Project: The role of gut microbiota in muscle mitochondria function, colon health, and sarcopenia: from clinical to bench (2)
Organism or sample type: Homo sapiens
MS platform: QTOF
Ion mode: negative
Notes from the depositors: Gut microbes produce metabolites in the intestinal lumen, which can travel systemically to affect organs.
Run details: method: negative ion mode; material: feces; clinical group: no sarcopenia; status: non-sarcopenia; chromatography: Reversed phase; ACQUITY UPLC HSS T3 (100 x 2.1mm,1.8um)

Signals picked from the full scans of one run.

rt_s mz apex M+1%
567 351.253 1.0e3 -
568 201.025 3.2e2 -
568 243.196 5.9e2 -
570 431.300 5.9e2 -
570 407.256 3.1e2 -
572 197.906 3.6e2 -
573 103.977 9.1e2 -
573 197.962 6.8e2 -
574 138.019 3.2e2 -
574 421.328 8.4e2 -
574 201.906 6.7e2 -
574 257.128 4.6e2 -
574 360.132 3.6e2 -
575 335.144 6.0e2 -
575 201.802 2.6e2 -
576 492.308 8.9e2 -
576 359.221 5.6e2 -
576 82.954 3.0e2 -
578 213.186 1.1e3 -
578 297.151 2.9e2 -
578 227.201 4.6e2 -
578 249.185 3.4e2 -
579 174.967 2.6e2 -
580 612.893 2.6e2 -
580 255.791 2.6e2 -
582 234.819 9.8e2 -
582 535.308 9.2e2 39
582 331.204 5.8e2 -
582 138.019 3.0e2 -
584 414.266 5.2e2 -
584 469.330 1.2e3 42
585 433.247 7.1e2 -
585 463.180 7.0e2 -
585 455.240 6.9e2 -
585 845.626 5.4e2 -
585 214.859 5.1e2 -
585 199.850 4.8e2 -
585 457.292 4.6e2 -
585 499.308 3.9e2 -
585 439.246 3.9e2 -
585 575.139 6.8e2 -
585 555.298 4.2e2 -
585 311.168 2.8e2 -
585 245.895 2.8e2 -
586 212.910 6.2e2 -
586 515.206 5.8e2 42
587 973.417 6.0e2 69
587 248.905 2.4e2 -
588 387.229 8.4e2 -
588 59.015 3.7e2 -
588 980.012 2.7e2 -
589 201.906 2.8e2 -
590 162.914 5.2e2 -
591 439.175 7.0e2 -
591 484.160 6.3e2 -
591 462.095 5.0e2 -
591 476.276 4.8e2 -
591 476.217 4.5e2 -
591 97.931 9.5e2 -
591 599.523 9.3e2 -
591 821.354 8.9e2 -
591 463.180 7.9e2 -
591 381.173 7.9e2 -
591 460.099 5.2e2 -
591 83.931 5.0e2 -
591 499.107 4.8e2 -
592 357.216 9.6e2 -
592 359.214 4.1e2 -
593 155.865 9.1e2 -
594 381.260 7.5e2 -
595 153.868 1.1e3 -
595 612.893 3.5e2 -
595 311.168 2.5e2 -
596 409.250 1.1e3 -
596 347.279 5.6e2 -
596 412.341 4.7e2 -
596 980.013 3.3e2 -
597 253.794 7.9e2 -
598 141.016 5.0e2 -
598 375.289 9.2e2 -
599 213.186 1.3e3 -
599 255.790 5.8e2 -
599 389.268 5.6e2 -
599 59.015 3.3e2 -
600 435.309 2.9e2 -
601 361.238 8.0e2 -
601 227.201 5.2e2 -
602 225.185 3.3e2 -
602 249.963 3.2e2 -
603 297.153 4.9e2 -
603 499.307 3.2e2 -
603 201.906 6.5e2 -
604 265.147 6.7e2 -
604 101.002 2.7e2 -
605 379.246 6.0e2 -
605 335.217 4.9e2 -
606 382.219 6.5e2 -
606 256.845 3.4e2 -
606 174.966 2.5e2 -
607 213.186 5.4e2 -
